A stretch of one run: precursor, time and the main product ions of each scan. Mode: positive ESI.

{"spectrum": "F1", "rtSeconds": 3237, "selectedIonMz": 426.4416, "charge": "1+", "mz_values": [127.988, 219.081, 234.073, 239.185, 253.248, 256.101, 267.270, 269.131, 281.102, 295.185, 300.265, 310.256, 311.212, 313.297, 321.254, 323.288, 333.262, 339.323, 340.989, 349.326, 350.291, 351.290, 357.278, 366.364, 367.270, 368.348, 372.870, 381.352, 382.319, 383.281, 384.445, 390.279, 391.384, 408.314, 409.343, 409.969], "intensity_values": [10, 4, 4, 3, 3, 3, 4, 4, 3, 8, 3, 3, 4, 4, 3, 3, 3, 4, 3, 3, 3, 3, 3, 8, 4, 6, 3, 6, 4, 5, 3, 3, 7, 53, 100, 8]}

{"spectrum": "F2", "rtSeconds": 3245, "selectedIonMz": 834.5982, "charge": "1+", "mz_values": [184.037, 184.785, 207.979, 281.138, 355.117, 356.159, 357.108, 504.360, 552.312, 578.415, 627.760, 649.662, 651.701, 736.750, 747.625, 748.416, 774.826, 775.745, 816.268, 817.018, 817.820], "intensity_values": [100, 4, 3, 3, 8, 4, 6, 2, 2, 3, 7, 20, 3, 2, 80, 3, 4, 8, 3, 5, 4]}

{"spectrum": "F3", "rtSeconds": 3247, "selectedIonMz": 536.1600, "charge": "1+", "mz_values": [147.065, 149.044, 167.055, 221.083, 223.063, 225.042, 239.094, 264.268, 281.050, 299.061, 326.965, 341.017, 344.975, 355.069, 359.027, 415.035, 503.105], "intensity_values": [2, 47, 15, 11, 10, 3, 8, 4, 55, 100, 4, 7, 20, 2, 15, 43, 3]}

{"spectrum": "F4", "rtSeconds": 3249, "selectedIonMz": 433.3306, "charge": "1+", "mz_values": [98.984, 149.023, 208.952, 210.950, 212.947], "intensity_values": [100, 8, 15, 18, 2]}

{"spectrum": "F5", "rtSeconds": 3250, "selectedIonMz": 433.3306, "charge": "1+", "mz_values": [85.084, 127.092, 141.091, 149.047, 191.168, 209.094, 211.053, 249.250, 261.169, 275.187, 286.903, 287.905, 289.162, 293.176, 307.261, 319.038, 320.945, 322.170, 322.956, 324.002, 345.271, 373.306, 375.460, 387.410, 389.398, 391.469, 397.326, 398.374, 415.416, 416.310], "intensity_values": [28, 53, 56, 20, 2, 5, 10, 2, 2, 100, 3, 5, 79, 24, 23, 16, 96, 9, 76, 5, 4, 5, 5, 3, 4, 2, 4, 2, 26, 23]}

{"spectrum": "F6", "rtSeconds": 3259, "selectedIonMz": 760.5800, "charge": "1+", "mz_values": [184.014, 184.972, 185.992, 281.088, 283.032, 431.197, 503.266, 504.252, 505.158, 742.839], "intensity_values": [100, 18, 4, 3, 3, 2, 2, 2, 5, 3]}

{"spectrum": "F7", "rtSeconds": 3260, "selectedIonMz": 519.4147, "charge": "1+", "mz_values": [151.148, 197.193, 215.111, 251.128, 255.230, 264.309, 271.202, 281.039, 295.356, 327.250, 350.727, 371.206, 387.395, 403.100, 407.390, 425.199, 431.357, 445.352, 458.974, 460.376, 461.512, 462.929, 469.371, 473.488, 475.406, 481.410, 483.431, 484.516, 487.692, 491.601, 494.070, 501.529, 502.399, 503.277, 510.542, 511.152], "intensity_values": [8, 3, 3, 3, 2, 3, 4, 9, 3, 4, 2, 2, 4, 4, 3, 2, 7, 9, 4, 4, 14, 3, 2, 8, 4, 2, 5, 4, 4, 3, 3, 100, 15, 12, 4, 2]}

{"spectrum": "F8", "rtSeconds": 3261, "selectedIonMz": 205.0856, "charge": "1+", "mz_values": [86.006, 109.145, 111.055, 119.154, 135.150, 143.129, 145.062, 147.015, 148.183, 149.085, 163.185, 164.010, 175.006, 177.196, 187.148, 188.165], "intensity_values": [6, 5, 4, 3, 21, 8, 39, 7, 8, 65, 22, 22, 3, 66, 100, 6]}

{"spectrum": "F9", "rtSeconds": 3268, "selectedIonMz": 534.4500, "mz_values": [92.011, 169.084, 200.985, 238.196, 238.825, 264.268, 310.254, 331.071, 468.726], "intensity_values": [15, 17, 17, 15, 14, 100, 14, 18, 19]}

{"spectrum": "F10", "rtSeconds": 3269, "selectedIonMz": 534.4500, "mz_values": [163.205, 213.105, 240.243, 268.290, 271.111, 296.327, 348.205, 349.356, 353.281, 364.363, 365.386, 366.412, 385.254, 391.376, 422.453, 430.180, 439.469, 446.930, 449.465, 450.515, 456.193, 457.807, 462.288, 474.462, 475.500, 476.557, 478.934, 481.363, 489.447, 498.747, 499.354, 502.485, 516.534, 517.460, 525.433, 526.302], "intensity_values": [4, 4, 3, 5, 4, 5, 7, 3, 4, 6, 3, 4, 4, 5, 3, 6, 4, 8, 4, 3, 3, 9, 5, 21, 11, 10, 4, 4, 8, 3, 9, 9, 100, 60, 4, 14]}

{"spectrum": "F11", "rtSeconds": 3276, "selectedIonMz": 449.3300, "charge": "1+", "mz_values": [85.122, 99.107, 100.138, 123.104, 141.079, 142.126, 143.133, 149.074, 150.970, 164.857, 195.177, 197.069, 225.284, 253.272, 267.229, 288.225, 289.199, 290.209, 291.127, 295.310, 307.208, 308.220, 309.201, 327.346, 337.360, 351.410, 365.310, 389.302, 391.459, 395.199, 407.409, 426.828, 430.785, 431.499, 432.388, 433.217], "intensity_values": [16, 22, 7, 3, 54, 66, 10, 4, 4, 3, 4, 5, 3, 5, 3, 7, 31, 96, 100, 6, 14, 20, 51, 3, 3, 3, 4, 12, 9, 3, 3, 3, 5, 44, 9, 9]}

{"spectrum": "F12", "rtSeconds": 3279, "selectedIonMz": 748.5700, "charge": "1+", "mz_values": [184.035, 185.085, 186.069, 266.270, 359.311, 364.278, 365.097, 385.285, 390.302, 607.712, 624.615, 730.646], "intensity_values": [24, 6, 2, 2, 2, 100, 2, 38, 9, 2, 6, 21]}

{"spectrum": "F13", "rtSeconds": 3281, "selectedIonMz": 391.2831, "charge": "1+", "mz_values": [71.075, 113.079, 149.036, 166.996, 251.055, 261.130, 279.132, 279.981, 373.344], "intensity_values": [7, 27, 81, 16, 2, 20, 100, 2, 4]}

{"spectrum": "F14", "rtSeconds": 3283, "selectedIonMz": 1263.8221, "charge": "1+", "mz_values": [336.238, 501.397, 666.675, 714.831, 746.535, 764.650, 806.896, 807.797, 828.854, 856.877, 923.769, 942.142, 956.972, 969.762, 970.858, 971.958, 972.920, 998.010, 1083.171, 1095.835, 1102.237, 1116.693, 1123.364, 1125.488, 1136.382, 1153.276, 1176.078, 1179.066, 1190.338, 1199.736, 1204.005, 1208.252, 1217.829, 1227.906, 1246.032, 1259.519], "intensity_values": [13, 11, 13, 14, 12, 10, 10, 12, 9, 19, 10, 18, 39, 21, 52, 100, 40, 8, 9, 16, 11, 9, 9, 8, 21, 12, 13, 8, 8, 11, 45, 12, 11, 8, 50, 11]}

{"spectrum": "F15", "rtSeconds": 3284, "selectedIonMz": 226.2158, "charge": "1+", "mz_values": [100.125, 111.010, 141.103, 150.154, 152.138, 166.094, 167.126, 168.100, 169.199, 180.129, 184.067, 193.150, 208.136, 209.233], "intensity_values": [19, 2, 11, 18, 2, 49, 100, 8, 3, 6, 4, 6, 23, 16]}

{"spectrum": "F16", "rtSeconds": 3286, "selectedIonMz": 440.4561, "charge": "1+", "mz_values": [98.957, 99.062, 102.090, 103.950, 105.055, 128.070, 164.106, 227.248, 232.789, 315.155, 366.370, 384.145, 400.819, 422.432], "intensity_values": [20, 20, 19, 20, 16, 43, 16, 16, 20, 29, 72, 27, 17, 100]}

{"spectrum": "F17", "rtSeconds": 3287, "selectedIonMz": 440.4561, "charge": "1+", "mz_values": [177.069, 185.200, 281.142, 282.255, 283.218, 300.372, 310.855, 323.396, 328.386, 341.216, 353.333, 355.064, 363.405, 366.250, 367.272, 380.134, 381.334, 382.407, 383.306, 384.396, 394.370, 398.322, 405.278, 408.683, 410.436, 411.458, 422.452, 423.341, 432.159], "intensity_values": [3, 2, 2, 2, 2, 3, 3, 2, 5, 4, 6, 2, 2, 4, 3, 8, 4, 5, 6, 5, 4, 9, 9, 5, 3, 3, 100, 37, 3]}

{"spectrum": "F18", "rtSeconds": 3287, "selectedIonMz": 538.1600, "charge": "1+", "mz_values": [147.065, 149.044, 150.043, 151.041, 167.055, 168.054, 169.051, 221.083, 222.084, 223.064, 224.063, 225.057, 227.039, 239.094, 241.091, 281.050, 282.051, 283.047, 299.061, 300.061, 301.058, 326.963, 328.963, 341.016, 343.015, 344.975, 345.975, 346.973, 357.067, 359.027, 360.028, 361.025, 415.035, 416.035, 417.034, 505.104], "intensity_values": [4, 81, 10, 24, 25, 3, 7, 12, 3, 12, 4, 7, 3, 7, 4, 48, 23, 57, 85, 40, 100, 3, 4, 4, 11, 11, 7, 30, 3, 8, 6, 21, 11, 14, 78, 7]}

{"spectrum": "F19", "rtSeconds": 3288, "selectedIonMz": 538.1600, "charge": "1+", "mz_values": [281.093, 282.051, 283.073, 504.317, 505.237, 521.180, 521.888], "intensity_values": [8, 4, 10, 2, 36, 100, 4]}

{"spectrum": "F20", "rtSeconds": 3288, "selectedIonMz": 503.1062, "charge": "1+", "mz_values": [147.065, 149.044, 167.055, 221.084, 225.041, 239.094, 281.050, 299.061, 326.965, 341.017, 344.975, 359.028, 399.003, 415.035], "intensity_values": [5, 100, 34, 20, 2, 13, 52, 91, 10, 12, 51, 25, 2, 46]}

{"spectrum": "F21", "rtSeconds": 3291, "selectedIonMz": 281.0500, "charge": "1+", "mz_values": [113.091, 149.027, 151.015, 152.023, 154.132, 161.178, 165.198, 166.086, 168.135, 169.208, 177.168, 179.199, 180.209, 181.235, 182.072, 185.227, 193.133, 203.038, 205.148, 206.137, 207.112, 220.125, 221.210, 222.127, 223.224, 224.218, 225.232, 235.172, 238.297, 239.200, 245.238, 253.095, 262.149, 263.180, 264.284, 265.092], "intensity_values": [4, 5, 14, 4, 6, 3, 4, 12, 14, 5, 5, 5, 8, 14, 3, 3, 8, 8, 16, 24, 27, 8, 20, 5, 10, 4, 6, 21, 4, 8, 16, 5, 17, 100, 14, 7]}

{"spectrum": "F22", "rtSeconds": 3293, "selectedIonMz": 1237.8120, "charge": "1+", "mz_values": [455.651, 466.404, 544.205, 600.703, 604.933, 606.738, 627.964, 673.193, 694.760, 800.728, 826.878, 830.732, 843.987, 925.664, 929.003, 959.651, 968.241, 995.566, 1015.815, 1020.083, 1025.252, 1027.905, 1034.882, 1057.852, 1064.219, 1087.899, 1092.140, 1117.901, 1140.917, 1150.727, 1152.807, 1169.242, 1178.116, 1193.657, 1202.144, 1220.093], "intensity_values": [14, 12, 14, 9, 21, 11, 10, 14, 10, 9, 14, 9, 9, 16, 18, 8, 8, 15, 8, 10, 13, 16, 17, 9, 9, 37, 25, 12, 22, 11, 10, 9, 69, 18, 27, 100]}

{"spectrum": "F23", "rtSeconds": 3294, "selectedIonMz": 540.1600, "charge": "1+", "mz_values": [149.044, 150.043, 151.041, 167.055, 168.054, 169.051, 221.083, 223.078, 224.065, 225.059, 227.040, 239.094, 241.090, 281.050, 282.051, 283.048, 284.048, 285.045, 299.061, 300.061, 301.058, 302.059, 303.055, 330.959, 343.015, 345.013, 346.973, 347.973, 348.971, 361.025, 362.025, 363.023, 417.033, 418.034, 419.032, 507.102], "intensity_values": [56, 16, 47, 20, 6, 13, 7, 12, 4, 11, 5, 3, 8, 17, 17, 59, 19, 24, 31, 30, 100, 37, 45, 3, 7, 6, 20, 10, 16, 14, 7, 13, 22, 23, 68, 8]}

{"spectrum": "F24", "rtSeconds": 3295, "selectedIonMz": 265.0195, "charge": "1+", "mz_values": [97.134, 111.058, 115.085, 123.126, 124.090, 133.133, 133.956, 139.099, 140.111, 149.197, 163.185, 165.111, 166.982, 168.195, 172.178, 173.094, 177.175, 189.184, 193.195, 194.229, 195.026, 202.204, 205.194, 206.238, 209.173, 220.112, 221.272, 223.943, 227.272, 229.275, 233.135, 244.783, 246.249, 247.185, 248.116, 263.279], "intensity_values": [3, 4, 3, 15, 4, 100, 27, 4, 4, 6, 4, 3, 4, 2, 2, 3, 10, 11, 3, 5, 4, 5, 17, 9, 13, 2, 12, 2, 2, 17, 3, 4, 17, 99, 26, 5]}

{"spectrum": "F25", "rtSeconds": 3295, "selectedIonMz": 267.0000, "mz_values": [123.873, 162.126, 169.085, 206.191, 224.978, 249.174], "intensity_values": [39, 45, 74, 47, 100, 48]}

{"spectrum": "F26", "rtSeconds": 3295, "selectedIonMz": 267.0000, "mz_values": [69.095, 109.150, 127.106, 137.101, 139.140, 144.955, 147.173, 151.111, 152.181, 153.137, 167.152, 169.134, 170.152, 179.140, 184.203, 191.216, 193.168, 194.218, 195.189, 203.250, 205.251, 207.191, 209.102, 211.163, 224.263, 225.166, 230.255, 231.272, 249.268, 250.226, 251.023], "intensity_values": [2, 2, 3, 3, 3, 2, 4, 4, 3, 6, 5, 10, 5, 9, 4, 4, 5, 7, 9, 7, 4, 10, 23, 11, 11, 5, 4, 13, 100, 7, 3]}

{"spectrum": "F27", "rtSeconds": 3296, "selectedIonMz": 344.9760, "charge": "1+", "mz_values": [95.133, 109.116, 115.876, 121.073, 123.087, 129.034, 136.129, 137.055, 149.086, 157.129, 165.195, 167.069, 175.187, 197.223, 199.207, 213.193, 214.856, 227.123, 243.240, 245.151, 267.279, 270.233, 271.212, 282.205, 284.298, 285.148, 286.277, 298.319, 299.280, 300.281, 302.238, 309.185, 315.053, 317.264, 327.340, 328.354], "intensity_values": [6, 11, 6, 6, 14, 9, 15, 11, 6, 5, 5, 8, 5, 12, 10, 11, 18, 6, 19, 10, 10, 14, 55, 16, 7, 12, 5, 7, 30, 11, 12, 27, 15, 9, 100, 26]}

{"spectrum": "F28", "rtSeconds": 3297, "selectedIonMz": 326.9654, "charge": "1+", "mz_values": [98.984, 174.992, 215.070, 233.035, 296.916, 311.940, 326.964], "intensity_values": [3, 1, 2, 1, 1, 3, 100]}

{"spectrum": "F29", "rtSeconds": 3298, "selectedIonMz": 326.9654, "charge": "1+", "mz_values": [127.114, 133.129, 149.116, 175.052, 177.138, 181.086, 184.098, 201.099, 239.195, 251.062, 253.184, 255.258, 263.189, 267.306, 281.021, 283.099, 291.300, 309.194, 310.021], "intensity_values": [4, 8, 3, 9, 10, 4, 3, 4, 7, 100, 8, 4, 3, 4, 5, 4, 7, 18, 6]}

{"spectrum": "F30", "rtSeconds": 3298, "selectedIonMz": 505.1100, "mz_values": [147.064, 149.044, 150.043, 151.041, 166.915, 167.055, 168.054, 169.052, 180.021, 221.084, 222.083, 223.079, 239.094, 241.092, 249.947, 281.050, 282.051, 283.047, 299.061, 300.061, 301.058, 328.957, 341.018, 343.014, 344.976, 345.978, 346.973, 359.027, 360.028, 361.025, 405.810, 415.033, 416.035, 417.033, 435.048, 505.105], "intensity_values": [5, 100, 13, 29, 3, 30, 4, 9, 3, 17, 3, 8, 13, 5, 3, 30, 17, 40, 63, 23, 73, 4, 5, 13, 13, 6, 37, 12, 3, 31, 3, 13, 13, 96, 3, 7]}

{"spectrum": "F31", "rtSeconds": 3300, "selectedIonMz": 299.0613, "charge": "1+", "mz_values": [119.875, 172.957, 173.825, 259.847], "intensity_values": [68, 77, 100, 80]}

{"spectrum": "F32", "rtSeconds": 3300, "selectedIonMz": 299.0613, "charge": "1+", "mz_values": [83.103, 94.991, 112.997, 121.860, 123.087, 129.013, 137.081, 149.088, 155.097, 169.138, 173.132, 174.183, 186.189, 187.097, 191.851, 198.135, 199.226, 203.182, 206.974, 209.167, 211.221, 220.115, 225.082, 227.187, 237.025, 242.262, 251.271, 253.197, 255.206, 257.254, 263.232, 267.200, 280.348, 281.296, 282.266, 282.938], "intensity_values": [5, 4, 7, 4, 10, 4, 5, 7, 3, 8, 5, 5, 4, 11, 6, 6, 44, 6, 6, 7, 15, 11, 18, 4, 4, 8, 7, 13, 10, 30, 25, 13, 14, 100, 7, 4]}

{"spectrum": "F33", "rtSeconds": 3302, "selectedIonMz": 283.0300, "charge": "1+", "mz_values": [106.894, 114.091, 247.240, 252.998, 256.979, 265.018, 266.019, 267.016, 267.999, 268.996], "intensity_values": [5, 7, 6, 7, 6, 6, 99, 100, 23, 23]}

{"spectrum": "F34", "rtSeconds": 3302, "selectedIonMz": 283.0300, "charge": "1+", "mz_values": [133.145, 135.164, 139.140, 165.209, 167.185, 169.032, 171.170, 177.059, 209.192, 221.282, 222.231, 225.183, 237.181, 240.273, 247.222, 264.289, 265.279, 266.329, 267.085, 269.312, 283.026], "intensity_values": [6, 5, 6, 5, 3, 5, 5, 12, 5, 3, 5, 8, 11, 7, 39, 7, 100, 12, 9, 4, 59]}

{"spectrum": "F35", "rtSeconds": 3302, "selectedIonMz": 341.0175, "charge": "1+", "mz_values": [91.057, 95.085, 109.101, 111.116, 209.078, 285.278, 310.966, 324.986, 341.017], "intensity_values": [2, 1, 1, 1, 1, 1, 1, 36, 100]}

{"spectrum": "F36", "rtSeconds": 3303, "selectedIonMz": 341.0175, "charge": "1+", "mz_values": [95.095, 97.007, 121.120, 137.161, 173.080, 183.165, 186.922, 192.127, 197.241, 209.150, 221.178, 227.122, 230.891, 241.248, 243.244, 253.265, 255.211, 257.319, 263.319, 264.183, 266.239, 268.269, 280.200, 281.327, 282.239, 283.230, 285.346, 286.012, 295.271, 305.355, 313.235, 323.309, 324.251, 325.073, 326.082], "intensity_values": [4, 5, 4, 12, 5, 19, 5, 6, 6, 16, 5, 4, 4, 5, 5, 13, 6, 5, 9, 3, 6, 5, 7, 46, 5, 10, 11, 4, 14, 17, 5, 91, 30, 100, 19]}

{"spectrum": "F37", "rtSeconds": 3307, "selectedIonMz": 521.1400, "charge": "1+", "mz_values": [281.001, 282.027, 283.047, 299.053, 417.126, 502.585, 503.566, 504.505, 505.166], "intensity_values": [21, 11, 26, 2, 2, 5, 11, 8, 100]}

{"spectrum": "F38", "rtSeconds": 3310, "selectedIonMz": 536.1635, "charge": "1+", "mz_values": [147.065, 149.045, 167.055, 221.084, 223.063, 225.042, 239.094, 281.051, 299.061, 326.965, 341.017, 344.975, 355.069, 359.028, 415.036, 503.105], "intensity_values": [3, 49, 16, 10, 10, 4, 7, 59, 100, 5, 8, 22, 3, 16, 45, 3]}

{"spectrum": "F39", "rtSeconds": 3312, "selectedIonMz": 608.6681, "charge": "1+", "mz_values": [296.313, 352.405, 496.326, 551.537, 552.416, 590.788, 591.722], "intensity_values": [14, 19, 7, 10, 100, 82, 46]}

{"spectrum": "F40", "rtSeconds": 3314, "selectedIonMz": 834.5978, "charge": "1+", "mz_values": [184.021, 355.064, 356.033, 357.136, 505.062, 579.590, 649.726, 651.615, 747.632, 774.730, 775.651, 776.755, 816.743, 817.727], "intensity_values": [75, 5, 5, 4, 2, 5, 13, 7, 100, 6, 38, 3, 5, 3]}

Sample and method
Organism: Homo sapiens
Mass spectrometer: LTQ Orbitrap Velos
Preparation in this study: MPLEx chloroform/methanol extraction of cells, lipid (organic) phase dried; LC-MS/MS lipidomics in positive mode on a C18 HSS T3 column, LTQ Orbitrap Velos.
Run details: method: lipidomics LC-MS/MS, HSST3 column, positive mode; time: 36 h; treatment: icMERS-CoV infection; material: primary lung fibroblasts
Data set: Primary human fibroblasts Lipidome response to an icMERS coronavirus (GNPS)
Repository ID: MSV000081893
